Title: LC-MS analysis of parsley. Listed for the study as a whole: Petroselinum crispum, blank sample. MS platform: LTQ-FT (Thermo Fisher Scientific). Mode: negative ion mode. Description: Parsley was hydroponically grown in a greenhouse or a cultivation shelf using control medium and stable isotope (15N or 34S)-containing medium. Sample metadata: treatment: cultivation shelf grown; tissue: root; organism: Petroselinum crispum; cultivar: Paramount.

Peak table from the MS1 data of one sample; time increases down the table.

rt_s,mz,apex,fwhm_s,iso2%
3185,573.2547,1.0e5,14,-
3185,527.2490,5.1e4,14,-
3185,590.2454,3.6e4,14,-
3185,708.3267,1.4e4,23,-
3185,691.3026,1.3e4,43,-
3188,663.1227,6.3e4,25,12
3188,729.2772,1.8e4,23,-
3192,646.1617,2.3e4,26,-
3192,535.2413,1.7e4,17,-
3192,959.6936,9.3e3,40,-
3197,901.3338,1.1e5,45,22
3197,633.1457,7.7e4,20,-
3197,694.3127,7.5e4,20,-
3197,557.1307,1.1e4,32,-
3197,567.2233,9.6e3,33,-
3197,692.2940,7.9e3,41,-
3202,917.2418,4.1e4,20,-
3202,935.2963,2.8e4,17,-
3202,363.0541,1.8e4,38,-
3202,497.1670,1.2e4,33,-
3202,564.1375,7.2e3,31,-
3202,483.2217,6.8e3,32,-
3209,499.2177,6.4e4,22,-
3209,511.1389,3.3e4,75,-
3209,685.3802,3.2e4,22,-
3214,537.0911,4.0e4,32,-
3214,637.1739,2.4e4,21,-
3224,861.2603,9.7e4,22,18
3224,529.0991,2.0e4,22,-
3224,606.1587,8.0e3,39,-
3227,562.9561,3.5e4,38,-
3227,519.2182,2.1e4,34,-
3227,673.2261,2.0e4,38,-
3231,1182.5605,1.1e5,16,-
3231,581.2702,1.1e5,27,-
3231,1180.5350,1.1e5,16,-
3231,561.2002,4.0e4,26,-
3231,1185.5433,3.4e4,16,-
3231,695.2882,3.3e4,18,-
3231,614.7444,2.7e4,27,-
